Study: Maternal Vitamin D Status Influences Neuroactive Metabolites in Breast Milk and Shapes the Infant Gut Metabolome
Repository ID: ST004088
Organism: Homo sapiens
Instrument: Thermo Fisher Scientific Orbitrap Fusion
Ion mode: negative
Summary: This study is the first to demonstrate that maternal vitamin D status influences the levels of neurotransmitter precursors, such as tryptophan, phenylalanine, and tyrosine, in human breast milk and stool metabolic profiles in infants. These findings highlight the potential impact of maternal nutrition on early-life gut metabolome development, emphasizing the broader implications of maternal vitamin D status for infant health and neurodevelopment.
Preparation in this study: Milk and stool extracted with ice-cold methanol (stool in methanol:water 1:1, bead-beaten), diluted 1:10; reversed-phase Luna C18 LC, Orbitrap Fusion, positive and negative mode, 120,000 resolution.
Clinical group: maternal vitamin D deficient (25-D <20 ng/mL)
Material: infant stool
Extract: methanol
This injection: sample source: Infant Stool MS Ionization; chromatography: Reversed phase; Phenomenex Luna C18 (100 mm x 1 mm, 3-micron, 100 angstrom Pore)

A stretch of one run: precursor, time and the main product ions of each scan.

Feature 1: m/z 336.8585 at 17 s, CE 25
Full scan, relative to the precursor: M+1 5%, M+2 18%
102.948,15
146.938,32
190.928,15
202.044,5
202.079,100
202.101,11

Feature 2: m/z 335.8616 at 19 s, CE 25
102.948,26
146.938,53
190.928,22
202.079,100
202.101,8
202.108,5

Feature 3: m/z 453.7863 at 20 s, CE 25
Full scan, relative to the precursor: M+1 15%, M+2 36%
202.050,9
202.079,100
202.101,11
217.861,4
307.856,4

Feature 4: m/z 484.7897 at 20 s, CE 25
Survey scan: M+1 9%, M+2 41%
146.938,4
190.928,6
202.050,7
202.079,100
202.101,9
202.107,4
202.888,4

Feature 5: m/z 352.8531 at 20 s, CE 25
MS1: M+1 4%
202.079,100
202.101,10

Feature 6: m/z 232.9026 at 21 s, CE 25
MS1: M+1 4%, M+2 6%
160.918,4
202.079,100
202.101,9

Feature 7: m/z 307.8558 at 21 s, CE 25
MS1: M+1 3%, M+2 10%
101.941,5
145.931,6
173.871,10
189.865,4
202.079,100
202.101,9
202.108,4
217.861,18

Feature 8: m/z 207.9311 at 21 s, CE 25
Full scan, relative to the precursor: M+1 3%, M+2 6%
101.941,5
202.050,8
202.079,100
202.101,9

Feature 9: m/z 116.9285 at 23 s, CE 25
71.050,2
73.029,22
99.009,2
99.925,47
116.928,100

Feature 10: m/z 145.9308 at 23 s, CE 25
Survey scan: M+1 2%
53.927,44
80.995,48
83.050,100
88.027,46
101.061,78
129.899,43

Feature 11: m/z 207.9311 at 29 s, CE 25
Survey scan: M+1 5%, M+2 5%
101.941,6
145.931,6
202.079,100
202.101,10

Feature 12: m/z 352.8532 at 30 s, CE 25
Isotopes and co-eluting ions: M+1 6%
202.050,8
202.079,100
202.101,10

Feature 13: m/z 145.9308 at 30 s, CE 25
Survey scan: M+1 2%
59.963,52
63.072,56
83.050,100
101.060,82
121.089,65
144.106,53

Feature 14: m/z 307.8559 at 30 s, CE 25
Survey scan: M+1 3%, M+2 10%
101.941,4
145.931,6
173.871,6
189.866,8
202.050,8
202.079,100
202.101,10
217.861,17
235.871,9
263.867,4

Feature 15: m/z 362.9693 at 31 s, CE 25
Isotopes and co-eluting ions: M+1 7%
168.989,9
202.050,7
202.079,100
202.101,9
202.107,5
318.980,9

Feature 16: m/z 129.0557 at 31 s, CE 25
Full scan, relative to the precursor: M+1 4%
56.385,27
61.623,26
72.633,37
90.026,26
95.559,27
103.151,26
113.494,31
129.056,100

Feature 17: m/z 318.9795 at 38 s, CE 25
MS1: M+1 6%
118.992,13
168.989,33
202.050,6
202.079,100
202.096,13
202.101,10
202.108,5
202.114,5
318.980,21

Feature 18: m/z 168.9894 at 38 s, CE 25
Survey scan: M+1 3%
53.597,3
66.351,3
73.394,4
97.589,4
112.381,4
133.850,3
137.165,4
168.989,100

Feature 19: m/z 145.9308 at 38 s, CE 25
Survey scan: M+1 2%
62.051,75
83.050,83
101.061,100

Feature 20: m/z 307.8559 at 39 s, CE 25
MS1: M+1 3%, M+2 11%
101.941,6
145.931,6
173.871,7
189.866,9
202.050,9
202.079,100
202.101,9
217.861,20
235.871,7

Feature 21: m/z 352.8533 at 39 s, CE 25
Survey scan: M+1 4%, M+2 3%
146.938,6
202.050,8
202.079,100
202.101,10

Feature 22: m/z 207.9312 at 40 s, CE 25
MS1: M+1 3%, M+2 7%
101.941,5
145.931,5
202.051,8
202.079,100
202.101,9
202.107,4

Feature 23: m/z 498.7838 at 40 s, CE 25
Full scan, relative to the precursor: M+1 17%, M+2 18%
146.939,5
202.044,4
202.050,7
202.079,100
202.101,9

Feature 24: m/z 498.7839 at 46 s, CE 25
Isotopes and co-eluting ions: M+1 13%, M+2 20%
146.938,6
190.928,6
202.079,100
202.101,10
202.107,4
352.854,5

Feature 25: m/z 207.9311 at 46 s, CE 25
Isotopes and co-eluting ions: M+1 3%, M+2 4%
101.941,8
117.936,4
145.931,5
202.043,6
202.079,100
202.101,10
202.107,5

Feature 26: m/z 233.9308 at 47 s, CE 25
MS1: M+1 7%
99.945,7
143.935,6
202.044,5
202.079,100
202.101,9
202.107,5

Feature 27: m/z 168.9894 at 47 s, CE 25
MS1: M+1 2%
56.318,4
76.253,3
90.649,4
101.489,4
101.746,4
109.772,4
115.335,4
138.509,5
168.989,100

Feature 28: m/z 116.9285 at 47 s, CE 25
73.029,12
99.925,46
116.928,100

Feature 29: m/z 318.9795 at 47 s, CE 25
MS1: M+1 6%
118.992,14
168.989,35
202.044,6
202.050,6
202.079,100
202.101,9
202.107,5
318.980,21

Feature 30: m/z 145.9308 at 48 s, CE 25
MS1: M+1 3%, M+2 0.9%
60.943,84
65.894,70
65.985,75
83.050,100
103.878,78
119.037,81
135.169,83
